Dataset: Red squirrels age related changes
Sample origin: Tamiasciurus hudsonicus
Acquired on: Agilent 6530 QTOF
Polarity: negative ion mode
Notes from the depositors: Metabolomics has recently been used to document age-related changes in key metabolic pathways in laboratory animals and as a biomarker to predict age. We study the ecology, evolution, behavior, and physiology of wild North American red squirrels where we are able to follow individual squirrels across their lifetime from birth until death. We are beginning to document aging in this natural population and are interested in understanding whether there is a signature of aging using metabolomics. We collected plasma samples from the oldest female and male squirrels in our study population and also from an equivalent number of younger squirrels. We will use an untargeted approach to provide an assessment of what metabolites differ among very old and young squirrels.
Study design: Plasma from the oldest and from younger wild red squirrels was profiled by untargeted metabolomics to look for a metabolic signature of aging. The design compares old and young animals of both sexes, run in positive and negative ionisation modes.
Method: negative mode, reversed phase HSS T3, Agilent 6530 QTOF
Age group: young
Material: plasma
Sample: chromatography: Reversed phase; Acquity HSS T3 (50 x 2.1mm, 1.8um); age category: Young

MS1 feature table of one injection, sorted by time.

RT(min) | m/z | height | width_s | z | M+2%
18.75 | 173.926 | 1.3e3 | 69 | - | -
18.76 | 393.194 | 1.3e3 | 7 | - | -
18.76 | 541.339 | 6.1e3 | 5 | 1 | 11
18.76 | 531.308 | 2.0e3 | 4 | - | -
18.77 | 289.125 | 1.3e3 | 4 | - | -
18.77 | 321.077 | 1.3e3 | 5 | - | -
18.81 | 289.121 | 1.6e3 | 25 | - | -
18.81 | 145.928 | 1.3e3 | 91 | - | -
18.82 | 498.289 | 1.2e3 | 7 | - | -
18.83 | 327.218 | 1.6e3 | 19 | 1 | -
18.85 | 180.973 | 2.8e3 | 551 | - | -
18.85 | 239.165 | 1.5e3 | 5 | - | -
18.86 | 343.249 | 2.9e3 | 7 | - | -
18.86 | 389.165 | 4.1e3 | 20 | - | -
18.86 | 475.285 | 1.9e3 | 6 | 1 | -
18.87 | 242.946 | 2.1e3 | 19 | - | -
18.87 | 309.206 | 1.5e3 | 7 | - | -
18.87 | 351.217 | 1.3e3 | 6 | - | -
18.89 | 333.207 | 2.8e3 | 6 | 1 | -
18.90 | 503.250 | 5.2e3 | 5 | 1 | -
18.91 | 627.374 | 1.4e3 | 4 | 1 | -
18.94 | 635.344 | 2.0e3 | 6 | 1 | -
18.94 | 329.234 | 1.4e3 | 14 | - | -
18.95 | 311.223 | 1.9e3 | 6 | 1 | -
18.95 | 136.893 | 1.1e3 | 37 | - | -
18.98 | 331.249 | 2.8e3 | 6 | 1 | -
19.00 | 146.937 | 1.1e3 | 26 | - | -
19.01 | 266.103 | 2.5e3 | 5 | 1 | -
19.02 | 423.167 | 5.9e3 | 5 | 1 | -
19.03 | 475.286 | 2.1e3 | 5 | 1 | -
19.04 | 134.890 | 2.3e3 | 4 | - | -
19.05 | 639.375 | 2.7e3 | 5 | 1 | -
19.06 | 351.251 | 1.7e3 | 3 | - | -
19.07 | 594.305 | 1.6e3 | 5 | - | -
19.07 | 627.284 | 1.5e3 | 5 | 1 | -
19.08 | 609.330 | 2.6e3 | 4 | 1 | -
19.09 | 211.135 | 1.2e3 | 5 | - | -
19.10 | 409.187 | 1.4e3 | 6 | - | -
19.10 | 217.863 | 1.3e3 | 2 | - | -
19.11 | 371.207 | 1.8e3 | 5 | 1 | -
19.11 | 333.205 | 1.5e3 | 5 | 1 | -
19.13 | 134.864 | 1.6e3 | 3 | - | -
19.16 | 556.326 | 2.1e3 | 4 | 1 | -
19.18 | 242.945 | 1.9e3 | 16 | - | -
19.21 | 452.300 | 2.2e3 | 5 | 1 | -
19.21 | 221.843 | 1.5e3 | 43 | - | -
19.21 | 525.341 | 1.3e3 | 4 | - | -
19.22 | 333.207 | 1.6e3 | 6 | - | -
19.22 | 387.286 | 1.6e3 | 5 | - | -
19.22 | 287.612 | 1.5e3 | 51 | - | -
19.24 | 343.248 | 2.5e3 | 7 | 1 | -
19.24 | 289.121 | 1.7e3 | 33 | 2 | -
19.26 | 134.864 | 1.5e3 | 11 | - | -
19.27 | 329.233 | 5.0e3 | 5 | 1 | -
19.29 | 371.208 | 4.0e3 | 5 | 1 | -
19.29 | 239.068 | 2.7e3 | 5 | 1 | -
19.31 | 313.238 | 1.7e3 | 9 | 1 | -
19.31 | 315.198 | 2.1e3 | 5 | - | -
19.33 | 265.854 | 1.3e3 | 4 | - | -
19.36 | 429.250 | 2.3e3 | 4 | 1 | -
19.36 | 471.243 | 1.7e3 | 17 | - | -
19.36 | 311.222 | 1.2e3 | 4 | - | -
19.37 | 419.221 | 1.2e3 | 5 | - | -
19.37 | 257.175 | 3.0e3 | 5 | 1 | -
19.42 | 219.849 | 1.5e3 | 7 | - | -
19.44 | 505.207 | 1.4e3 | 4 | 1 | -
19.45 | 399.203 | 2.0e3 | 8 | - | -
19.45 | 241.180 | 1.6e3 | 5 | - | -
19.45 | 635.344 | 1.5e3 | 5 | 1 | -
19.46 | 383.186 | 2.1e3 | 5 | - | -
19.47 | 134.864 | 1.4e3 | 5 | - | -
19.47 | 242.945 | 2.1e3 | 76 | - | -
19.48 | 247.082 | 1.2e3 | 8 | - | -
19.49 | 333.207 | 5.9e3 | 5 | 1 | -
19.49 | 251.128 | 3.0e3 | 5 | - | -
19.49 | 429.249 | 2.0e3 | 5 | 1 | -
19.50 | 523.326 | 1.5e3 | 6 | 1 | -
19.51 | 628.310 | 1.2e3 | 6 | 1 | -
19.53 | 217.865 | 1.6e3 | 54 | - | -
19.55 | 265.852 | 1.4e3 | 21 | - | -
19.57 | 624.314 | 1.2e3 | 5 | - | -
19.57 | 546.297 | 2.3e3 | 6 | 1 | 49
19.57 | 311.222 | 2.2e3 | 13 | 1 | -
19.59 | 335.222 | 5.5e3 | 5 | 1 | -
19.59 | 498.290 | 1.8e3 | 11 | 1 | -
19.59 | 134.864 | 1.4e3 | 8 | - | -
19.60 | 637.359 | 1.5e3 | 5 | - | -
19.61 | 215.165 | 4.4e3 | 5 | 1 | -
19.62 | 289.121 | 1.8e3 | 20 | - | -
19.63 | 553.304 | 1.9e3 | 4 | 1 | -
19.64 | 553.299 | 2.1e3 | 5 | 1 | -
19.65 | 580.324 | 2.4e3 | 6 | 1 | -
19.67 | 578.309 | 5.1e3 | 4 | 1 | -
19.67 | 281.864 | 1.3e3 | 34 | - | -
19.68 | 411.202 | 3.1e3 | 5 | 1 | -
19.68 | 528.343 | 1.4e3 | 5 | - | -
19.68 | 542.333 | 1.2e3 | 5 | - | -
19.69 | 995.658 | 1.7e3 | 4 | 1 | 60
19.71 | 366.892 | 2.9e3 | 5 | 1 | 57
19.71 | 364.894 | 2.7e3 | 4 | - | -
19.71 | 635.342 | 1.2e3 | 5 | - | -
19.72 | 136.892 | 1.5e3 | 25 | - | -
19.73 | 309.207 | 5.2e3 | 10 | 1 | -
19.74 | 317.212 | 3.4e3 | 4 | 1 | -
19.74 | 604.326 | 1.2e3 | 5 | 1 | -
19.77 | 219.849 | 1.5e3 | 6 | - | -
19.78 | 523.328 | 4.5e3 | 4 | 1 | -
19.79 | 243.196 | 3.7e3 | 5 | 1 | -
19.79 | 513.299 | 1.7e3 | 4 | - | -
19.79 | 134.864 | 1.6e3 | 3 | - | -
19.79 | 219.847 | 1.6e3 | 53 | - | -
19.80 | 323.198 | 1.6e3 | 5 | - | -
19.80 | 347.204 | 1.4e3 | 5 | - | -
19.81 | 411.203 | 6.5e3 | 5 | 1 | 9
19.81 | 412.202 | 1.7e3 | 5 | - | -
19.81 | 355.209 | 1.4e3 | 4 | - | -
19.85 | 313.238 | 3.4e3 | 6 | 1 | -
19.85 | 134.864 | 1.6e3 | 4 | - | -
19.86 | 233.154 | 5.0e3 | 5 | 1 | -
19.86 | 134.889 | 2.4e3 | 4 | - | -
19.86 | 351.088 | 2.3e3 | 5 | - | -
19.86 | 287.612 | 1.7e3 | 44 | - | -
19.87 | 239.165 | 4.8e3 | 4 | 1 | -
19.87 | 417.324 | 1.6e3 | 4 | - | -
19.87 | 203.885 | 1.4e3 | 23 | - | -
19.87 | 578.309 | 6.0e3 | 6 | 1 | -
19.87 | 568.281 | 1.2e3 | 6 | - | -
19.88 | 375.203 | 3.4e3 | 10 | - | -
19.88 | 604.326 | 1.4e3 | 6 | - | -
19.88 | 395.208 | 1.3e3 | 7 | 1 | -
19.89 | 265.852 | 1.3e3 | 13 | - | -
19.91 | 311.222 | 2.4e3 | 8 | - | -
19.92 | 136.890 | 1.2e3 | 4 | - | -
19.92 | 170.870 | 1.2e3 | 9 | - | -
19.95 | 267.196 | 1.8e3 | 5 | - | -
19.95 | 136.895 | 1.3e3 | 4 | - | -
19.97 | 621.365 | 7.1e3 | 5 | 1 | 13
19.98 | 345.169 | 1.3e3 | 6 | - | -
19.98 | 570.298 | 1.2e3 | 5 | - | -
19.99 | 580.326 | 5.8e3 | 5 | 1 | 8
19.99 | 229.180 | 1.2e3 | 6 | - | -
20.00 | 571.329 | 1.9e3 | 7 | - | -
20.02 | 347.208 | 6.1e3 | 5 | 1 | -
20.02 | 642.177 | 3.3e3 | 5 | 1 | 38
20.02 | 640.183 | 2.9e3 | 6 | 1 | -
20.02 | 624.261 | 1.9e3 | 6 | - | -
20.02 | 301.094 | 1.4e3 | 4 | - | -
20.02 | 300.068 | 1.4e3 | 6 | - | -
20.02 | 315.252 | 1.2e3 | 6 | - | -
20.03 | 651.484 | 4.8e3 | 4 | 1 | 16
20.03 | 542.334 | 2.3e3 | 6 | 1 | -
20.03 | 611.290 | 2.1e3 | 6 | - | -
20.03 | 239.126 | 1.5e3 | 5 | - | -
20.03 | 625.265 | 1.3e3 | 5 | 1 | -
20.04 | 604.204 | 5.3e3 | 5 | 1 | 66
20.04 | 612.295 | 1.5e3 | 6 | 1 | -
20.04 | 614.233 | 1.4e3 | 5 | 1 | 50
20.05 | 290.038 | 1.2e3 | 6 | - | -
20.08 | 571.331 | 1.8e3 | 9 | - | -
20.08 | 496.273 | 1.2e3 | 14 | - | -
20.10 | 578.309 | 2.2e3 | 5 | - | -
20.13 | 377.195 | 2.2e3 | 5 | 1 | -
20.14 | 215.869 | 1.9e3 | 65 | - | -
20.14 | 145.928 | 1.3e3 | 68 | - | -
20.15 | 219.848 | 1.6e3 | 31 | - | -
20.15 | 242.948 | 1.6e3 | 5 | - | -
20.15 | 221.843 | 1.2e3 | 48 | - | -
20.16 | 280.622 | 1.7e3 | 82 | - | -
20.17 | 235.858 | 1.3e3 | 43 | - | -
20.19 | 255.823 | 2.2e3 | 52 | - | -
20.19 | 619.348 | 1.9e3 | 6 | 1 | -
20.20 | 566.277 | 6.1e3 | 11 | 1 | -
20.20 | 325.167 | 1.6e3 | 5 | - | -
20.22 | 556.250 | 2.1e3 | 11 | 1 | 52
20.22 | 335.221 | 1.9e3 | 7 | - | -
20.22 | 233.861 | 1.9e3 | 49 | - | -
20.23 | 277.146 | 3.3e3 | 3 | 1 | -
20.23 | 377.195 | 2.6e3 | 5 | - | -
20.24 | 345.184 | 3.0e3 | 5 | - | -
20.25 | 379.210 | 1.9e3 | 6 | - | -
20.26 | 267.197 | 4.4e3 | 5 | 1 | -
20.26 | 567.310 | 3.4e3 | 5 | - | -
20.27 | 347.195 | 1.8e3 | 6 | - | -
20.27 | 217.866 | 1.6e3 | 41 | - | -
20.28 | 471.259 | 2.6e3 | 4 | 1 | -
20.28 | 289.122 | 1.9e3 | 15 | 1 | -
20.28 | 281.863 | 1.2e3 | 21 | - | -
20.29 | 580.324 | 1.6e3 | 6 | 1 | -
20.30 | 243.195 | 1.2e3 | 5 | - | -
20.31 | 613.305 | 1.2e3 | 5 | 1 | -
20.34 | 391.285 | 3.9e3 | 5 | 1 | -
20.34 | 215.165 | 1.6e3 | 6 | - | -
20.35 | 134.864 | 1.3e3 | 4 | - | -
20.36 | 102.956 | 2.7e3 | 177 | - | -
20.36 | 401.232 | 1.4e3 | 4 | 1 | -
20.37 | 283.190 | 1.7e3 | 4 | - | -
20.38 | 146.936 | 1.1e3 | 33 | - | -
20.39 | 447.259 | 1.8e3 | 5 | - | -
20.39 | 397.223 | 1.7e3 | 5 | - | -
20.41 | 413.219 | 1.4e3 | 7 | 1 | -
20.42 | 582.340 | 1.8e3 | 6 | 1 | -
20.42 | 407.280 | 1.2e3 | 4 | - | -
20.42 | 271.192 | 3.4e3 | 4 | - | -
20.42 | 453.213 | 2.3e3 | 4 | 1 | -
20.42 | 443.181 | 1.2e3 | 5 | - | -
20.43 | 134.864 | 1.3e3 | 3 | - | -
20.45 | 257.131 | 4.4e3 | 5 | 1 | 38
20.47 | 315.198 | 2.1e3 | 5 | 1 | -
20.47 | 265.853 | 1.4e3 | 24 | - | -
20.49 | 313.238 | 5.7e3 | 5 | 1 | -
20.51 | 567.317 | 3.5e3 | 11 | 1 | -
20.51 | 136.893 | 1.6e3 | 31 | - | -
20.51 | 267.194 | 1.5e3 | 3 | - | -
20.51 | 247.083 | 1.2e3 | 24 | - | -
20.52 | 475.306 | 1.6e3 | 5 | 1 | -
20.52 | 831.420 | 1.4e3 | 6 | 1 | -
20.52 | 831.411 | 1.4e3 | 5 | 1 | -
20.53 | 279.197 | 6.7e3 | 4 | 1 | -
20.53 | 465.212 | 2.7e3 | 4 | - | -
20.54 | 378.209 | 2.7e3 | 4 | 1 | -
20.54 | 209.834 | 1.6e3 | 44 | - | -
20.55 | 455.182 | 1.5e3 | 5 | - | -
20.57 | 269.839 | 2.1e3 | 64 | - | -
20.57 | 287.612 | 1.8e3 | 80 | 2 | -
20.57 | 635.340 | 1.6e3 | 5 | 1 | -
20.57 | 279.867 | 1.6e3 | 66 | - | -
20.57 | 190.929 | 1.3e3 | 6 | - | -
20.59 | 475.269 | 2.6e3 | 4 | 1 | -
20.60 | 453.285 | 7.0e3 | 5 | 1 | 8
20.60 | 443.257 | 5.1e3 | 5 | 1 | 36
20.60 | 134.864 | 1.8e3 | 5 | - | -
20.61 | 580.325 | 3.6e3 | 5 | 1 | -
20.61 | 735.395 | 2.1e3 | 5 | 1 | -
20.61 | 604.325 | 1.3e3 | 5 | - | -
20.62 | 317.212 | 3.6e3 | 5 | 1 | -
20.62 | 431.338 | 1.5e3 | 5 | - | -
20.62 | 385.203 | 1.4e3 | 6 | - | -
20.62 | 265.852 | 1.3e3 | 7 | - | -
20.62 | 623.380 | 4.6e3 | 5 | 1 | -
20.65 | 243.197 | 1.2e3 | 6 | - | -
20.65 | 289.617 | 1.2e3 | 19 | - | -
20.67 | 403.210 | 1.4e3 | 5 | - | -
20.69 | 315.250 | 1.7e3 | 7 | - | -
20.70 | 391.285 | 7.4e3 | 5 | 1 | -
20.70 | 165.894 | 1.2e3 | 47 | - | -
20.71 | 315.196 | 2.2e3 | 5 | - | -
20.72 | 293.210 | 2.9e3 | 4 | 1 | -
20.73 | 164.926 | 2.2e3 | 191 | - | -
20.73 | 535.316 | 1.2e3 | 5 | - | -
20.74 | 288.620 | 5.7e3 | 180 | - | -
20.75 | 207.929 | 1.2e3 | 4 | - | -
20.76 | 665.390 | 1.2e3 | 5 | 1 | -
20.77 | 309.207 | 7.0e3 | 8 | 1 | -
20.78 | 459.261 | 1.3e3 | 7 | - | -
20.79 | 203.885 | 1.2e3 | 41 | - | -
20.81 | 373.221 | 4.1e3 | 6 | 1 | -
20.82 | 315.198 | 3.3e3 | 4 | 1 | -
20.82 | 580.326 | 1.8e3 | 5 | 1 | -
20.82 | 345.097 | 2.2e3 | 5 | - | -
20.83 | 235.858 | 1.3e3 | 23 | - | -
20.84 | 437.288 | 1.7e3 | 5 | 1 | -
20.84 | 257.211 | 1.5e3 | 5 | - | -
20.84 | 279.614 | 1.1e3 | 28 | - | -
20.85 | 349.237 | 3.0e3 | 5 | 1 | -
20.85 | 437.291 | 1.6e3 | 5 | 1 | -
20.85 | 190.928 | 1.4e3 | 28 | - | -
20.87 | 269.211 | 1.8e3 | 10 | - | -
20.87 | 253.180 | 1.3e3 | 5 | - | -
20.87 | 412.211 | 1.3e3 | 6 | 1 | -
20.87 | 217.866 | 1.2e3 | 20 | - | -
20.88 | 351.230 | 3.3e3 | 4 | 1 | 42
20.88 | 383.240 | 2.6e3 | 4 | 1 | -
20.90 | 289.121 | 2.2e3 | 49 | - | -
20.93 | 621.363 | 1.5e3 | 8 | - | -
20.96 | 233.861 | 1.6e3 | 21 | - | -
20.96 | 619.346 | 1.2e3 | 4 | - | -
20.97 | 389.218 | 3.8e3 | 10 | 1 | -
20.97 | 445.296 | 4.1e3 | 4 | 1 | -
20.98 | 265.853 | 1.2e3 | 17 | - | -
20.99 | 329.232 | 1.2e3 | 4 | - | -
21.00 | 119.908 | 2.3e3 | 120 | - | -
21.00 | 498.284 | 1.5e3 | 5 | 1 | -
21.01 | 241.180 | 3.2e3 | 5 | 1 | -
21.01 | 201.889 | 1.4e3 | 17 | - | -
21.02 | 174.956 | 7.7e3 | 193 | - | -
21.02 | 313.181 | 4.5e3 | 4 | 1 | -
21.02 | 136.892 | 1.4e3 | 25 | - | -
21.03 | 313.233 | 2.6e3 | 5 | - | -
21.03 | 301.157 | 1.3e3 | 15 | - | -
21.03 | 381.173 | 1.3e3 | 4 | - | -
21.04 | 146.931 | 1.2e3 | 11 | - | -
21.05 | 279.614 | 1.2e3 | 26 | 2 | -
21.07 | 527.351 | 6.0e3 | 4 | 1 | 42
21.07 | 242.944 | 2.1e3 | 79 | - | -
21.07 | 289.621 | 1.4e3 | 7 | - | -
21.08 | 361.225 | 1.7e3 | 5 | 1 | -
21.09 | 543.347 | 1.3e3 | 4 | - | -
21.10 | 553.374 | 2.4e3 | 4 | 1 | -
21.10 | 651.411 | 1.5e3 | 5 | 1 | -
21.11 | 913.473 | 1.4e3 | 4 | 1 | -
21.12 | 376.226 | 7.2e3 | 5 | - | -
21.12 | 313.238 | 3.6e3 | 8 | 1 | -
21.12 | 377.260 | 2.0e3 | 4 | - | -
21.12 | 473.274 | 1.2e3 | 6 | 1 | -
21.14 | 163.897 | 3.1e3 | 143 | - | -
21.15 | 190.928 | 1.2e3 | 30 | - | -
21.16 | 635.418 | 1.5e3 | 4 | 1 | -
21.17 | 293.212 | 1.5e3 | 10 | - | -
21.17 | 467.226 | 1.7e3 | 3 | - | -
21.18 | 295.228 | 2.2e3 | 4 | - | -
21.22 | 385.200 | 2.3e3 | 4 | - | -
21.22 | 185.155 | 1.2e3 | 4 | - | -
21.23 | 269.212 | 4.9e3 | 5 | 1 | -
21.23 | 331.190 | 1.9e3 | 3 | - | -
21.24 | 807.417 | 1.6e3 | 5 | 1 | -
21.26 | 305.181 | 2.5e3 | 5 | - | -
21.27 | 593.369 | 3.6e3 | 6 | 1 | -
21.27 | 376.219 | 2.2e3 | 9 | - | -
21.28 | 584.357 | 5.6e3 | 5 | 1 | -
21.28 | 621.363 | 1.8e3 | 5 | 1 | 18
21.28 | 574.326 | 1.2e3 | 5 | 1 | 44
21.29 | 697.380 | 4.2e3 | 5 | 1 | 13
21.29 | 451.229 | 2.7e3 | 4 | 1 | -
21.29 | 415.179 | 2.6e3 | 3 | 1 | -
21.29 | 440.119 | 2.3e3 | 4 | - | -
21.29 | 333.206 | 1.9e3 | 4 | 1 | -
21.29 | 442.121 | 1.5e3 | 4 | - | -
21.29 | 441.127 | 1.2e3 | 2 | - | -
21.29 | 653.497 | 1.2e3 | 3 | - | -
21.30 | 373.213 | 5.4e3 | 4 | 1 | 45
21.30 | 307.190 | 1.9e3 | 4 | - | -
21.30 | 445.211 | 1.6e3 | 4 | - | -
21.30 | 441.199 | 1.5e3 | 3 | - | -
21.32 | 387.311 | 2.4e3 | 4 | 1 | -
21.32 | 364.226 | 1.3e3 | 7 | - | -
21.35 | 201.889 | 1.3e3 | 34 | - | -
21.36 | 389.270 | 6.2e3 | 4 | 1 | -
21.37 | 663.375 | 6.8e3 | 4 | 1 | 14
21.37 | 633.401 | 3.1e3 | 4 | 1 | -
21.37 | 205.840 | 2.1e3 | 21 | - | -
21.37 | 207.836 | 2.1e3 | 25 | - | -
21.38 | 269.839 | 1.3e3 | 11 | - | -
21.38 | 333.138 | 1.3e3 | 4 | - | -
21.39 | 289.122 | 1.8e3 | 37 | - | -
21.41 | 512.302 | 7.0e3 | 4 | 1 | 7
21.41 | 502.274 | 1.6e3 | 3 | 1 | 38
21.42 | 317.212 | 4.6e3 | 4 | 1 | -
21.42 | 536.303 | 1.6e3 | 5 | 1 | -
21.42 | 233.861 | 1.4e3 | 29 | - | -
21.42 | 507.366 | 1.2e3 | 6 | - | -
21.42 | 163.897 | 3.3e3 | 35 | - | -
21.42 | 681.387 | 3.0e3 | 4 | 1 | 14
21.42 | 536.298 | 1.6e3 | 5 | 1 | -
21.42 | 279.867 | 1.4e3 | 19 | - | -
21.42 | 333.134 | 1.2e3 | 12 | - | -
21.42 | 582.342 | 1.2e3 | 3 | - | -
21.44 | 485.260 | 4.0e3 | 15 | - | -
21.44 | 267.147 | 1.5e3 | 13 | - | -
21.45 | 593.370 | 7.4e3 | 4 | 1 | 17
21.45 | 269.213 | 4.5e3 | 4 | - | -
21.46 | 651.411 | 3.2e3 | 3 | 1 | -
21.46 | 363.215 | 3.2e3 | 5 | 1 | -
21.47 | 339.216 | 2.4e3 | 5 | - | -
21.47 | 331.206 | 1.6e3 | 5 | - | -
21.47 | 633.398 | 3.3e3 | 5 | 1 | 19
21.47 | 487.266 | 1.6e3 | 5 | - | -
21.48 | 633.403 | 4.0e3 | 3 | 1 | 16
21.49 | 486.263 | 1.2e3 | 17 | - | -
21.52 | 637.358 | 1.3e3 | 5 | - | -
21.53 | 283.232 | 1.4e3 | 7 | 1 | -
21.54 | 469.365 | 3.7e3 | 3 | - | -
21.54 | 387.237 | 1.4e3 | 5 | - | -
21.55 | 276.160 | 2.9e3 | 4 | - | -
21.56 | 776.393 | 2.4e3 | 7 | 1 | -
21.56 | 383.187 | 2.3e3 | 5 | - | -
21.57 | 269.212 | 4.8e3 | 4 | 1 | -
21.57 | 865.425 | 1.3e3 | 9 | - | -
21.57 | 451.306 | 6.3e3 | 6 | 1 | 9
21.57 | 410.194 | 3.1e3 | 7 | 2 | -
21.58 | 775.389 | 4.8e3 | 7 | - | -
21.59 | 243.196 | 4.0e3 | 3 | - | -
21.59 | 477.321 | 3.6e3 | 4 | 1 | -
21.59 | 467.295 | 2.3e3 | 4 | - | -
21.59 | 337.237 | 1.9e3 | 4 | 1 | -
21.59 | 425.186 | 1.2e3 | 5 | - | -
21.60 | 363.216 | 7.9e3 | 4 | 1 | -
21.60 | 331.204 | 6.7e3 | 4 | 1 | 41
21.60 | 353.188 | 3.4e3 | 4 | - | -
21.60 | 420.093 | 1.9e3 | 3 | - | -
21.60 | 378.155 | 1.6e3 | 3 | - | -
21.60 | 414.126 | 1.5e3 | 4 | - | -
21.61 | 329.189 | 2.2e3 | 4 | - | -
21.61 | 431.203 | 1.9e3 | 4 | 1 | -
21.61 | 361.201 | 1.6e3 | 7 | - | -
21.62 | 489.359 | 2.3e3 | 4 | 1 | -
21.64 | 580.287 | 4.7e3 | 4 | 1 | -
21.64 | 136.892 | 2.2e3 | 50 | - | -
21.64 | 584.233 | 1.3e3 | 5 | - | -
21.65 | 173.926 | 2.7e3 | 34 | - | -
21.65 | 570.258 | 2.2e3 | 3 | - | -
